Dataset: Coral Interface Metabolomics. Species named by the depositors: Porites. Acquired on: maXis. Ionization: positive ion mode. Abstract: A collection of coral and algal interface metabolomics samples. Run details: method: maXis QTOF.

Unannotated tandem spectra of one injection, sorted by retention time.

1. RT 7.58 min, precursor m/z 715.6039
103.0550 | 12; 162.1298 | 10; 179.0480 | 13
184.0756 | 11; 186.9619 | 10; 194.9970 | 13
228.1398 | 11; 233.0329 | 12; 244.0980 | 10
256.8212 | 10; 258.8369 | 12; 281.8452 | 12
329.2153 | 11; 331.2274 | 12; 332.2593 | 11
337.0522 | 11; 343.0494 | 11; 349.0080 | 10
351.2786 | 15; 355.2173 | 11; 365.9526 | 10
367.2190 | 11; 369.2959 | 100; 370.3051 | 20
372.3002 | 11; 383.2420 | 19; 387.2437 | 10
396.0139 | 10; 402.3008 | 11; 409.2805 | 11
478.1403 | 12; 523.2736 | 11; 549.3279 | 12
613.1605 | 12; 653.2535 | 11; 682.4547 | 14

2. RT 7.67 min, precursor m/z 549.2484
99.0386 | 14; 123.0743 | 10; 149.1352 | 15
152.0107 | 13; 152.0822 | 15; 160.0283 | 11
164.9313 | 16; 197.0791 | 11; 199.1384 | 11
217.0660 | 14; 269.1757 | 15; 311.1867 | 10
312.7660 | 11; 322.2410 | 12; 337.1108 | 11
339.1432 | 14; 370.7180 | 12; 373.2143 | 46
374.2121 | 30; 379.1321 | 12; 406.2140 | 13
409.2205 | 12; 422.6761 | 12; 428.1621 | 14
447.1936 | 14; 450.2700 | 13; 459.2272 | 13
461.1895 | 22; 475.2322 | 10; 493.2539 | 20
494.2616 | 15; 521.2548 | 24; 521.7017 | 11
522.2596 | 28; 539.6338 | 13; 549.2496 | 100

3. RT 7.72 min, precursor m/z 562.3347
81.0659 | 11; 92.0426 | 13; 97.0976 | 13
104.0463 | 12; 118.9154 | 10; 153.0521 | 11
164.9237 | 11; 176.0660 | 59; 177.0601 | 17
195.0721 | 16; 199.8460 | 10; 241.1009 | 93
241.1473 | 11; 242.1052 | 31; 243.1022 | 12
269.0975 | 14; 274.8641 | 11; 282.2995 | 12
295.1153 | 11; 305.7013 | 9; 320.9470 | 10
338.1563 | 100; 339.1660 | 10; 357.2511 | 11
359.2679 | 11; 372.2275 | 10; 392.1586 | 9
399.3202 | 10; 420.6596 | 16; 423.2114 | 12
426.1695 | 13; 510.3404 | 11; 524.3613 | 11
555.8284 | 10; 560.5020 | 10; 562.3373 | 83

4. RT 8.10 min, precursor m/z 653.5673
104.0020 | 6; 152.1145 | 9; 164.0751 | 8
168.0354 | 8; 191.1005 | 6; 197.9793 | 9
211.0347 | 8; 213.2526 | 7; 246.8240 | 7
257.1486 | 7; 274.2094 | 7; 301.2452 | 8
303.9771 | 7; 312.7633 | 6; 314.7740 | 6
335.1437 | 8; 336.8819 | 7; 337.1045 | 16
337.2707 | 100; 337.3309 | 7; 338.2751 | 38
339.2499 | 7; 339.2859 | 83; 340.1333 | 6
340.2857 | 45; 430.1689 | 7; 434.9317 | 8
450.3767 | 6; 463.4769 | 7; 468.2008 | 7
479.3032 | 6; 492.2278 | 7; 539.2567 | 9
605.2043 | 6; 608.5344 | 6; 636.0550 | 6

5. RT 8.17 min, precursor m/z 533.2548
77.0346 | 6; 173.0922 | 5; 195.1305 | 5
196.8560 | 6; 212.1359 | 6; 222.1210 | 6
230.0416 | 6; 239.1511 | 6; 241.7899 | 5
246.0806 | 6; 302.2182 | 6; 325.8230 | 6
337.1164 | 6; 356.9807 | 6; 372.9221 | 6
375.1597 | 6; 413.7045 | 6; 444.2122 | 6
448.1382 | 5; 449.2288 | 6; 462.2825 | 6
486.1967 | 6; 488.2389 | 6; 489.3421 | 7
493.2238 | 6; 499.2197 | 6; 499.3351 | 5
500.2162 | 8; 501.2560 | 6; 505.2483 | 16
506.2551 | 7; 513.3576 | 7; 515.2413 | 100
516.2443 | 22; 531.4161 | 6; 533.2509 | 45

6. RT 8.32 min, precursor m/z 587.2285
80.9424 | 8; 90.9739 | 7; 149.0162 | 7
177.1195 | 7; 185.0777 | 7; 241.1071 | 7
251.0386 | 9; 281.1316 | 6; 311.2174 | 6
339.3006 | 8; 389.2586 | 7; 412.1693 | 8
455.2187 | 11; 456.2345 | 7; 457.2568 | 6
467.2020 | 7; 468.3026 | 7; 481.1964 | 8
483.2226 | 14; 483.3053 | 6; 484.2210 | 13
485.1031 | 8; 485.2465 | 7; 487.2110 | 6
499.2099 | 7; 500.2213 | 10; 511.2109 | 14
512.2028 | 14; 513.1940 | 9; 527.2104 | 12
528.1981 | 8; 531.2160 | 6; 543.2331 | 28
544.1826 | 7; 544.2410 | 7; 587.2276 | 100

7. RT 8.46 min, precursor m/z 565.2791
196.8529 | 10; 237.0864 | 9; 249.1459 | 9
268.9472 | 10; 297.2859 | 10; 300.8026 | 10
310.2956 | 11; 311.1541 | 14; 353.1446 | 9
394.2079 | 10; 404.1809 | 10; 421.3200 | 9
434.4286 | 9; 452.2192 | 11; 455.4263 | 9
459.3375 | 9; 460.2114 | 14; 461.2134 | 9
461.8077 | 10; 463.2185 | 10; 464.2202 | 9
475.2192 | 8; 477.2245 | 10; 479.2274 | 9
492.2746 | 9; 493.2586 | 9; 505.2497 | 9
516.2415 | 10; 520.3037 | 9; 535.2645 | 14
536.2556 | 10; 537.3775 | 9; 547.2764 | 26
548.2740 | 24; 563.2695 | 16; 565.2776 | 100

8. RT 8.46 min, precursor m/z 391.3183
95.0843 | 12; 96.0893 | 14; 111.0422 | 10
124.1107 | 7; 145.1060 | 9; 149.0307 | 10
149.9762 | 11; 151.1470 | 15; 161.0709 | 9
162.0969 | 9; 165.1534 | 9; 176.1102 | 6
179.1398 | 100; 180.1446 | 15; 184.8883 | 10
185.8871 | 8; 187.0761 | 12; 191.0888 | 5
217.0365 | 13; 240.0617 | 8; 245.1582 | 7
259.2367 | 7; 266.1217 | 12; 272.2106 | 15
291.2434 | 12; 315.0762 | 10; 320.8113 | 8
332.7231 | 8; 340.9318 | 5; 373.1943 | 13
376.3037 | 11; 389.2512 | 10; 391.3218 | 21

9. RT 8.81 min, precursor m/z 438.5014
101.8518 | 11; 112.9991 | 9; 113.1407 | 8
191.0616 | 8; 200.9689 | 9; 214.2461 | 7
217.9251 | 4; 230.1320 | 7; 243.2883 | 8
243.8498 | 7; 249.1556 | 11; 250.8151 | 11
255.1436 | 12; 271.3163 | 6; 287.0960 | 10
291.1928 | 7; 294.1482 | 4; 331.1372 | 9
333.3584 | 6; 399.7813 | 10; 401.3528 | 7
435.1296 | 7; 438.5010 | 100

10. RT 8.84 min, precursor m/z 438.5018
89.0745 | 11; 110.0536 | 9; 135.0379 | 9
179.1411 | 7; 180.0762 | 10; 184.8884 | 6
184.9830 | 8; 186.2152 | 10; 214.2575 | 8
215.2538 | 8; 219.1856 | 12; 240.7553 | 6
243.2881 | 8; 256.1192 | 6; 260.1113 | 11
266.1315 | 7; 270.3085 | 7; 297.0976 | 5
337.1727 | 5; 382.1376 | 6; 383.1097 | 7
393.1195 | 5; 401.2211 | 4; 410.1095 | 10
423.2197 | 8; 438.5048 | 100

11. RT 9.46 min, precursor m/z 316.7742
82.9435 | 47; 83.0576 | 42; 95.0884 | 46
105.0320 | 100; 107.0566 | 45; 124.0863 | 36
144.9863 | 38; 151.0144 | 52; 151.1104 | 36
153.0667 | 47; 167.0367 | 38; 189.1154 | 39
197.1124 | 38; 198.0877 | 44; 200.0538 | 38
202.0862 | 43; 206.1589 | 39; 212.0343 | 41
215.1225 | 45; 233.8955 | 45; 234.1844 | 50
237.1170 | 50; 241.1317 | 38; 244.8719 | 36
254.1482 | 54; 256.1208 | 38; 259.1151 | 43
272.1532 | 46; 275.2133 | 59; 279.1431 | 46
282.1022 | 38; 297.1660 | 36; 303.2425 | 37
309.1796 | 39; 309.2040 | 40; 314.1665 | 50

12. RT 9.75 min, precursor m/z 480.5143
102.0869 | 6; 104.0121 | 5; 119.0870 | 7
124.0823 | 5; 125.0986 | 7; 142.0836 | 6
154.9991 | 5; 173.8834 | 6; 184.8871 | 11
185.8932 | 5; 220.0436 | 4; 228.2351 | 7
232.9730 | 7; 233.0216 | 5; 242.8488 | 4
256.2645 | 7; 256.3014 | 7; 271.3203 | 6
284.2893 | 6; 284.8041 | 6; 285.3344 | 5
299.0067 | 6; 308.2516 | 6; 310.0237 | 4
325.8669 | 7; 338.1016 | 6; 356.9854 | 6
366.1478 | 5; 398.2971 | 4; 399.2101 | 6
415.2718 | 5; 420.3347 | 7; 423.2408 | 6
428.0276 | 4; 455.7207 | 4; 480.5142 | 100

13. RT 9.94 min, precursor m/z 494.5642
85.0974 | 7; 89.0539 | 7; 135.1097 | 7
140.9010 | 6; 147.1150 | 7; 167.0855 | 9
184.8885 | 14; 203.0278 | 8; 207.0536 | 7
249.1651 | 7; 251.0482 | 6; 251.0829 | 8
258.8243 | 6; 263.1953 | 8; 265.1501 | 7
266.0896 | 8; 269.3259 | 6; 270.3178 | 7
271.3098 | 6; 307.1107 | 6; 309.1031 | 9
310.1029 | 6; 323.1661 | 6; 332.9884 | 7
338.9933 | 10; 374.1632 | 8; 375.1945 | 5
378.7956 | 8; 385.1595 | 6; 386.1432 | 6
399.8012 | 7; 441.8106 | 7; 490.3981 | 5
492.5046 | 6; 492.5399 | 5; 494.5643 | 100

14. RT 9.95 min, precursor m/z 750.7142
80.9443 | 13; 242.8452 | 14; 256.8165 | 23
258.8187 | 13; 314.7765 | 30; 315.0273 | 14
323.8025 | 17; 327.7852 | 13; 370.7460 | 12
371.7736 | 18; 372.7373 | 29; 373.7664 | 13
374.7386 | 53; 376.7274 | 21; 406.1862 | 14
423.7519 | 12; 425.7439 | 16; 426.7841 | 13
427.7321 | 15; 428.6968 | 32; 430.6966 | 100
430.7679 | 17; 432.6954 | 65; 457.9886 | 14
464.3279 | 13; 478.7409 | 17; 480.7410 | 18
483.6989 | 30; 485.7032 | 13; 486.6519 | 22
486.7270 | 13; 487.6975 | 14; 488.6583 | 27
519.3084 | 23; 548.6625 | 13; 604.8363 | 13

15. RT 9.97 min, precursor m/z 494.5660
80.9444 | 6; 135.0035 | 6; 139.0173 | 5
149.0214 | 5; 151.0496 | 5; 168.1124 | 4
176.0710 | 7; 181.0355 | 6; 196.8645 | 4
222.1538 | 4; 226.1120 | 5; 233.0334 | 4
241.0395 | 4; 242.2726 | 5; 253.0398 | 4
253.0936 | 6; 256.1133 | 4; 262.1033 | 5
270.3220 | 6; 298.3569 | 4; 350.1222 | 5
358.1313 | 5; 371.1549 | 4; 400.7998 | 4
417.3660 | 6; 421.2224 | 4; 429.3522 | 4
441.8026 | 4; 451.3172 | 4; 457.1385 | 4
470.4998 | 5; 478.2020 | 4; 486.5541 | 5
486.6682 | 4; 492.1697 | 5; 494.5669 | 100

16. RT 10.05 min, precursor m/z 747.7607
80.9464 | 14; 138.9050 | 15; 196.8649 | 15
198.8532 | 16; 200.8569 | 14; 233.0370 | 19
254.8192 | 22; 256.8204 | 16; 260.8119 | 14
300.8041 | 14; 314.7794 | 35; 318.7768 | 24
326.9483 | 15; 342.3260 | 14; 347.2352 | 15
369.7761 | 22; 370.7408 | 27; 371.7760 | 23
372.7403 | 72; 374.7315 | 61; 376.7283 | 33
425.7436 | 43; 427.7353 | 44; 428.7004 | 33
429.7338 | 21; 430.6996 | 100; 432.6950 | 21
432.7501 | 14; 479.7755 | 21; 480.7431 | 20
481.7043 | 18; 483.7037 | 16; 485.3372 | 15
485.6805 | 18; 534.7107 | 18; 631.1920 | 14

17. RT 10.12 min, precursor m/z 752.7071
254.8246 | 24; 256.8197 | 20; 258.8199 | 14
305.1667 | 9; 312.7821 | 20; 314.7792 | 18
314.8176 | 10; 316.7777 | 15; 328.3797 | 9
330.7599 | 10; 369.7858 | 12; 370.7424 | 14
372.7385 | 41; 374.7334 | 35; 376.7304 | 41
380.7950 | 14; 425.7428 | 18; 427.7381 | 19
428.6990 | 33; 429.7277 | 13; 430.6958 | 86
431.7372 | 11; 432.6932 | 100; 434.6912 | 33
436.6886 | 10; 479.7803 | 11; 480.7572 | 11
482.7442 | 10; 483.6999 | 12; 484.7419 | 16
485.6966 | 12; 486.6603 | 17; 487.6957 | 19
488.6545 | 41; 490.6548 | 53; 492.6644 | 13

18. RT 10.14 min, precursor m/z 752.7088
153.1453 | 14; 186.9645 | 17; 239.1107 | 17
254.8241 | 16; 256.8159 | 27; 258.8212 | 14
274.8208 | 13; 327.1083 | 13; 331.9402 | 16
370.7332 | 17; 372.7364 | 31; 374.7255 | 64
376.7299 | 26; 378.7279 | 14; 385.7441 | 14
399.8918 | 17; 423.1129 | 13; 427.7391 | 46
428.6996 | 21; 428.7111 | 25; 429.7319 | 29
430.6962 | 53; 432.6924 | 100; 434.6865 | 52
436.6826 | 17; 449.3291 | 17; 482.7367 | 15
483.3615 | 13; 485.6948 | 24; 486.6593 | 45
486.7335 | 23; 487.6879 | 17; 488.6524 | 49
490.6545 | 28; 540.9082 | 14; 541.7361 | 16

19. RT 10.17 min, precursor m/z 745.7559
176.0076 | 12; 177.0932 | 13; 189.0556 | 15
233.0212 | 13; 251.0893 | 11; 256.8158 | 34
258.8161 | 11; 260.8148 | 11; 280.9554 | 12
314.7800 | 27; 318.7810 | 11; 338.2656 | 11
365.8015 | 13; 367.7852 | 29; 369.7757 | 55
370.7408 | 30; 371.7783 | 25; 371.8675 | 14
372.7376 | 100; 374.7379 | 19; 420.7814 | 22
422.7791 | 33; 423.7459 | 24; 425.7426 | 29
426.7775 | 18; 427.7342 | 33; 427.8130 | 14
428.6961 | 21; 430.7039 | 29; 453.2154 | 13
471.7856 | 11; 477.7775 | 17; 478.7452 | 15
479.9903 | 12; 482.7418 | 27; 527.6947 | 12

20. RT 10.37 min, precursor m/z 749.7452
139.0826 | 11; 167.1160 | 11; 180.0388 | 12
195.1285 | 10; 256.8185 | 18; 267.9993 | 10
312.7805 | 17; 318.7669 | 13; 320.1569 | 11
369.7794 | 15; 370.7413 | 36; 372.7372 | 39
373.7683 | 21; 374.7348 | 46; 376.7305 | 23
376.8012 | 10; 412.9522 | 15; 422.7843 | 13
424.7748 | 16; 425.7348 | 31; 427.7366 | 21
428.6992 | 54; 429.7352 | 16; 430.6952 | 100
430.7642 | 12; 431.7302 | 16; 432.6928 | 60
434.6827 | 44; 478.7485 | 14; 480.7381 | 16
482.7381 | 14; 483.7032 | 26; 486.6570 | 19
488.6600 | 10; 529.7412 | 10; 705.4450 | 10

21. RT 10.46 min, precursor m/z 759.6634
134.0858 | 16; 196.8652 | 19; 198.8634 | 19
254.8212 | 19; 256.8188 | 61; 258.8099 | 19
308.3733 | 18; 312.7817 | 26; 316.7709 | 23
347.2491 | 16; 364.1302 | 17; 367.1711 | 15
370.7375 | 38; 371.1740 | 19; 372.7372 | 36
374.7364 | 21; 384.9374 | 16; 385.7490 | 27
430.6935 | 57; 432.7000 | 65; 434.6919 | 22
435.9016 | 17; 436.6935 | 28; 437.0354 | 16
487.6855 | 24; 488.6538 | 100; 489.6846 | 28
489.7576 | 16; 490.6531 | 92; 546.6144 | 82
548.6082 | 60; 550.6132 | 18; 572.9812 | 18
575.4296 | 16; 604.5531 | 16; 734.6663 | 16

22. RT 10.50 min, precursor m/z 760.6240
125.0985 | 13; 147.0526 | 13; 184.0735 | 13
196.8645 | 18; 200.8556 | 13; 248.1687 | 13
254.8228 | 23; 256.8236 | 33; 258.8142 | 27
301.0588 | 16; 312.7789 | 22; 314.7814 | 15
316.7815 | 13; 370.7428 | 18; 372.7351 | 20
374.7326 | 21; 376.7274 | 14; 408.9601 | 13
428.6927 | 20; 430.6979 | 33; 432.6947 | 35
434.6908 | 29; 438.6933 | 16; 438.7623 | 14
486.6591 | 26; 488.6543 | 41; 490.6514 | 82
492.6517 | 100; 497.6674 | 15; 543.6462 | 17
544.6192 | 33; 546.6136 | 66; 548.6090 | 63
550.6055 | 34; 552.6117 | 14; 604.5634 | 16

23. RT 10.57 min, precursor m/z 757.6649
118.0868 | 13; 158.0807 | 14; 189.1133 | 13
194.1658 | 13; 250.9826 | 13; 254.8222 | 23
256.8218 | 48; 299.0651 | 13; 312.7844 | 18
316.8122 | 13; 350.7292 | 13; 362.8270 | 13
372.7417 | 34; 374.7383 | 29; 376.7366 | 19
383.6948 | 13; 385.7539 | 15; 428.6964 | 29
430.6961 | 38; 430.7751 | 16; 431.5139 | 13
432.6930 | 78; 434.6916 | 36; 436.6878 | 27
438.6815 | 14; 488.6538 | 96; 489.6889 | 18
490.6518 | 100; 492.6502 | 59; 494.7640 | 13
544.6181 | 28; 544.7169 | 14; 545.6590 | 46
546.6179 | 45; 548.6054 | 44; 601.6152 | 14

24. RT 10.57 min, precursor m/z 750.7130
82.9510 | 10; 101.0931 | 12; 172.1080 | 11
180.1862 | 10; 195.0060 | 10; 253.1066 | 11
254.8224 | 16; 273.9855 | 10; 306.7422 | 12
314.7880 | 10; 329.3245 | 11; 332.7570 | 10
369.7091 | 11; 369.7837 | 13; 372.7353 | 41
374.7334 | 40; 374.7872 | 10; 376.7323 | 21
376.7701 | 10; 425.7402 | 15; 427.7421 | 37
428.6955 | 58; 429.7263 | 23; 430.6964 | 100
432.6914 | 78; 434.6936 | 15; 478.7565 | 15
479.7796 | 15; 480.7350 | 26; 482.7508 | 10
483.7010 | 16; 485.6955 | 38; 486.6554 | 28
487.6905 | 21; 490.6561 | 10; 492.0161 | 10

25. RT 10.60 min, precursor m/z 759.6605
146.9777 | 15; 198.8592 | 17; 254.8205 | 21
256.8181 | 30; 258.8165 | 17; 277.9015 | 14
302.0698 | 16; 312.7788 | 21; 314.7790 | 21
316.7760 | 21; 363.1634 | 14; 370.7450 | 26
371.0973 | 15; 372.7374 | 46; 374.7325 | 28
383.7447 | 14; 386.7139 | 15; 388.7188 | 16
399.4477 | 16; 428.6981 | 31; 430.6980 | 34
430.7550 | 17; 432.6957 | 40; 434.6895 | 21
436.6945 | 13; 486.6571 | 19; 488.6557 | 49
490.6516 | 100; 543.6484 | 17; 544.6149 | 35
545.6525 | 22; 546.6160 | 86; 546.6878 | 14
548.6140 | 65; 550.5998 | 17; 588.5554 | 14

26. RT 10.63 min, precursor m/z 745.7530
138.9036 | 10; 188.1159 | 10; 196.8630 | 14
219.1706 | 10; 254.8235 | 14; 256.8159 | 26
258.8109 | 11; 272.8535 | 13; 312.7809 | 18
314.7786 | 26; 316.7719 | 13; 361.2631 | 13
365.7786 | 25; 366.8136 | 14; 367.7822 | 20
369.7736 | 41; 370.7367 | 61; 371.7740 | 24
372.7370 | 100; 373.2592 | 10; 374.7335 | 40
420.7760 | 12; 420.8055 | 13; 422.7807 | 14
423.7447 | 21; 424.7739 | 21; 425.7390 | 34
427.7338 | 30; 428.6977 | 48; 429.7263 | 12
430.6931 | 36; 476.7514 | 15; 480.7431 | 17
483.6839 | 11; 490.3000 | 11; 529.7408 | 11

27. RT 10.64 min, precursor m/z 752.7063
145.9357 | 11; 165.0869 | 11; 178.0571 | 13
254.8188 | 26; 256.8220 | 12; 260.8138 | 10
293.1530 | 12; 310.9472 | 10; 314.7717 | 10
329.1321 | 9; 361.2181 | 11; 372.7357 | 33
374.7386 | 32; 376.7306 | 17; 378.8105 | 10
381.2946 | 10; 401.1850 | 10; 425.7380 | 12
426.8341 | 11; 428.6946 | 34; 429.7339 | 29
430.6955 | 88; 431.7264 | 15; 432.6945 | 100
434.6905 | 45; 436.6858 | 18; 451.3711 | 10
480.7386 | 11; 483.6970 | 21; 485.6979 | 33
486.5724 | 10; 486.6567 | 43; 487.6858 | 10
488.6539 | 60; 538.7393 | 11; 552.9398 | 9

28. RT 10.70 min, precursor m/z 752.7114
106.1437 | 15; 136.9139 | 13; 137.0605 | 15
182.9266 | 12; 193.1535 | 13; 233.0886 | 12
256.8183 | 16; 258.8171 | 15; 314.7796 | 17
316.7762 | 18; 347.3538 | 12; 372.7374 | 30
373.7916 | 15; 374.7326 | 49; 376.7316 | 18
378.7299 | 16; 421.1303 | 13; 427.7426 | 54
428.7010 | 22; 429.7384 | 15; 430.6964 | 100
432.6942 | 93; 433.7307 | 19; 434.6923 | 68
443.7782 | 12; 483.7012 | 17; 485.6965 | 26
486.6552 | 77; 487.6926 | 23; 488.6576 | 83
490.6536 | 74; 508.8525 | 12; 538.7014 | 18
544.6216 | 21; 569.3104 | 12; 588.5521 | 13

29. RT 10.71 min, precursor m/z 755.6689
83.0831 | 14; 97.0997 | 16; 137.8479 | 18
144.0761 | 16; 196.8611 | 29; 200.8649 | 19
254.8199 | 21; 256.8204 | 64; 312.7583 | 14
314.7757 | 23; 330.8917 | 13; 364.9843 | 15
370.7371 | 23; 372.7383 | 31; 374.0829 | 13
374.7337 | 30; 376.7313 | 17; 378.7281 | 17
396.1769 | 14; 428.6955 | 43; 429.7340 | 16
430.6961 | 42; 431.7295 | 15; 432.6941 | 100
434.6913 | 96; 436.6838 | 51; 485.6930 | 29
486.6574 | 21; 487.6997 | 58; 488.6530 | 88
490.6528 | 95; 492.7390 | 13; 518.3253 | 14
541.6602 | 14; 544.6207 | 30; 546.6124 | 28

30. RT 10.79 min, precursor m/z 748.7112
180.9017 | 17; 196.8634 | 27; 196.8979 | 13
233.0181 | 14; 254.8271 | 30; 256.8195 | 34
258.8170 | 17; 316.7749 | 23; 367.7770 | 18
369.7751 | 39; 370.7430 | 68; 371.8062 | 13
372.7342 | 87; 374.7324 | 69; 376.7279 | 47
379.1440 | 15; 420.7782 | 13; 422.7949 | 16
423.7372 | 29; 424.7751 | 20; 425.7378 | 34
427.7339 | 28; 428.6989 | 46; 429.7408 | 22
430.6983 | 100; 432.6909 | 71; 434.6888 | 18
477.7846 | 13; 478.7408 | 20; 480.7376 | 23
481.6963 | 15; 483.6980 | 32; 485.6980 | 31
486.6579 | 20; 488.6597 | 21; 503.2878 | 13

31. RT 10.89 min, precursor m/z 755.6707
99.0448 | 10; 196.0232 | 8; 196.8687 | 10
198.8656 | 14; 223.1358 | 9; 254.8222 | 25
256.8229 | 28; 285.8583 | 11; 325.8044 | 9
357.1466 | 9; 370.7330 | 17; 372.7384 | 36
374.7390 | 17; 374.7947 | 11; 376.7315 | 17
376.7591 | 14; 378.7244 | 12; 428.6959 | 14
428.7885 | 9; 430.6931 | 22; 432.6922 | 68
433.7382 | 9; 434.6917 | 44; 436.6830 | 17
483.7037 | 15; 485.6951 | 33; 486.6603 | 27
487.7012 | 14; 488.6558 | 100; 490.6506 | 55
492.7657 | 9; 542.6929 | 9; 544.6223 | 21
546.6197 | 14; 647.4304 | 9; 686.3854 | 9

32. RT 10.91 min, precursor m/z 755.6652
77.8777 | 11; 196.8635 | 11; 203.1216 | 11
227.1677 | 13; 254.8259 | 32; 254.9843 | 13
256.8181 | 23; 258.8237 | 14; 263.1592 | 11
314.7729 | 13; 316.7808 | 11; 370.7411 | 18
371.1676 | 12; 372.7373 | 25; 374.7325 | 27
376.7310 | 15; 382.7863 | 11; 416.9851 | 11
428.6963 | 14; 430.6943 | 77; 431.7241 | 12
432.6922 | 76; 432.7571 | 14; 434.6868 | 76
436.6868 | 26; 482.7627 | 11; 483.6976 | 24
486.6527 | 36; 488.6539 | 100; 489.6881 | 12
490.6519 | 57; 537.7548 | 11; 543.6470 | 13
544.6100 | 35; 546.6097 | 24; 548.6219 | 23

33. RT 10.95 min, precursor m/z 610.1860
147.0142 | 9; 147.0611 | 22; 148.0621 | 14
149.0437 | 23; 167.0523 | 14; 181.0787 | 10
198.8558 | 9; 221.0828 | 35; 225.0462 | 13
239.0943 | 34; 240.0944 | 26; 258.8137 | 13
266.9962 | 10; 281.0533 | 11; 283.8355 | 9
285.0104 | 40; 287.0066 | 19; 288.0002 | 9
299.0611 | 50; 300.0627 | 12; 301.0573 | 11
303.0187 | 14; 311.3112 | 14; 328.3406 | 11
344.9789 | 14; 355.0709 | 100; 356.0705 | 33
357.0686 | 18; 358.0669 | 18; 373.0799 | 15
400.0050 | 9; 400.9860 | 12; 415.0377 | 22
418.0312 | 9; 418.9930 | 23; 420.0017 | 9

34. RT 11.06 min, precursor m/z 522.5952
80.9443 | 10; 138.9080 | 13; 140.9018 | 15
142.9043 | 13; 147.0065 | 13; 151.0103 | 9
161.9781 | 13; 163.9804 | 9; 182.8291 | 12
196.8782 | 14; 198.8575 | 14; 199.1244 | 13
200.8582 | 14; 213.0634 | 12; 214.0191 | 9
233.0260 | 19; 234.0295 | 11; 235.0981 | 10
260.9810 | 9; 270.3136 | 11; 291.0537 | 13
307.0408 | 10; 325.0340 | 14; 331.2420 | 15
337.0999 | 10; 348.0122 | 11; 348.1791 | 14
349.0439 | 11; 383.3473 | 8; 426.0094 | 16
442.2993 | 9; 462.1841 | 14; 485.3309 | 12
519.6332 | 10; 520.2543 | 10; 522.5937 | 100

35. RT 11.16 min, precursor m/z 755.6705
94.0755 | 11; 139.0454 | 11; 166.1515 | 12
168.0299 | 11; 196.8672 | 18; 198.8581 | 12
213.1245 | 11; 249.1714 | 11; 254.8202 | 19
256.8203 | 35; 258.8129 | 11; 370.7380 | 12
372.7376 | 25; 374.7350 | 52; 374.7788 | 16
376.7346 | 35; 427.7338 | 12; 428.7034 | 18
430.6968 | 73; 432.6931 | 79; 434.6902 | 68
464.1053 | 11; 483.6969 | 11; 485.6951 | 28
486.6585 | 29; 487.6922 | 22; 488.6549 | 100
489.6825 | 11; 490.6523 | 59; 492.6506 | 30
495.2791 | 10; 543.6602 | 19; 544.6163 | 21
548.6155 | 15; 637.2896 | 10; 685.4214 | 10

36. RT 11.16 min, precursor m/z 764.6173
101.0682 | 58; 117.0929 | 13; 138.9024 | 19
165.0974 | 12; 169.1113 | 13; 228.0680 | 12
241.1104 | 12; 246.1026 | 12; 254.8235 | 44
256.8184 | 50; 260.8170 | 16; 314.7821 | 15
316.7802 | 18; 370.7407 | 53; 371.1585 | 12
372.7361 | 38; 374.7318 | 12; 376.7271 | 14
388.7219 | 16; 392.7006 | 17; 421.1697 | 12
430.6963 | 55; 432.6947 | 44; 434.6936 | 23
436.6835 | 17; 446.6704 | 17; 488.6555 | 70
492.6503 | 18; 544.6108 | 15; 546.6144 | 15
548.6079 | 78; 550.6088 | 100; 552.5988 | 19
604.5801 | 26; 606.5698 | 27; 608.5640 | 19

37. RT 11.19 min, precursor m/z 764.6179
101.0694 | 23; 165.0867 | 23; 174.1663 | 13
256.8186 | 15; 258.8181 | 19; 281.1453 | 13
325.2100 | 13; 331.2243 | 17; 337.2682 | 12
370.7469 | 18; 372.7343 | 18; 384.1927 | 12
389.2356 | 12; 430.6978 | 15; 432.6891 | 23
434.6845 | 16; 441.7075 | 15; 476.7685 | 14
486.6657 | 13; 488.6566 | 23; 490.6562 | 34
491.3233 | 13; 496.6526 | 21; 499.6732 | 12
546.6136 | 30; 547.3644 | 13; 548.6121 | 100
549.6486 | 13; 550.6050 | 98; 552.6018 | 52
603.6143 | 25; 604.5637 | 61; 606.5662 | 69
607.5971 | 15; 608.5647 | 28; 662.5325 | 17

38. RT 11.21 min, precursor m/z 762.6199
97.0721 | 13; 198.8613 | 21; 254.8232 | 26
256.8231 | 19; 258.8164 | 26; 283.9553 | 13
314.7785 | 12; 337.0992 | 13; 370.7417 | 19
372.7335 | 37; 374.7343 | 15; 376.7390 | 24
378.7258 | 14; 387.8521 | 13; 387.8834 | 13
411.3425 | 13; 430.6976 | 37; 432.6949 | 58
434.6873 | 31; 436.6891 | 17; 438.6833 | 12
444.6768 | 22; 486.6559 | 16; 488.6556 | 28
490.6515 | 65; 492.3986 | 14; 492.6503 | 47
494.6501 | 30; 546.6143 | 45; 546.6759 | 13
548.6057 | 100; 550.6033 | 54; 552.6066 | 25
602.5802 | 18; 604.5703 | 15; 606.5579 | 20

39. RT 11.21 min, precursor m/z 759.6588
180.8882 | 15; 196.8662 | 25; 198.8596 | 25
208.9170 | 15; 211.0371 | 14; 215.1432 | 17
254.8249 | 33; 256.8183 | 30; 258.8139 | 30
312.7796 | 27; 360.8371 | 17; 370.7365 | 22
374.7317 | 47; 376.7325 | 35; 378.7258 | 14
384.9760 | 15; 391.3088 | 16; 428.7036 | 41
430.6938 | 47; 432.6954 | 53; 434.6898 | 33
436.6831 | 18; 480.8918 | 16; 486.6568 | 16
488.6542 | 100; 489.6863 | 17; 490.6516 | 92
494.2663 | 15; 534.0286 | 15; 544.6189 | 38
545.6605 | 18; 546.6074 | 58; 546.6929 | 18
548.6116 | 70; 550.6011 | 34; 604.5882 | 20

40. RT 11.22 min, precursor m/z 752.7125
73.0381 | 9; 147.0137 | 12; 200.0372 | 11
254.8218 | 24; 256.8204 | 17; 258.8158 | 11
316.7690 | 9; 323.8381 | 9; 334.9718 | 11
370.7441 | 13; 372.7393 | 18; 374.7299 | 75
376.7315 | 33; 419.3438 | 11; 428.6966 | 43
429.7322 | 29; 430.6949 | 100; 430.8195 | 11
431.7232 | 14; 432.6944 | 69; 432.9098 | 10
434.6880 | 77; 434.7513 | 10; 481.7049 | 10
482.7304 | 12; 483.7016 | 20; 485.6940 | 27
486.0101 | 9; 486.6572 | 42; 487.6873 | 18
488.6525 | 41; 489.7027 | 13; 490.6509 | 24
538.7075 | 13; 540.6965 | 11; 541.6661 | 13
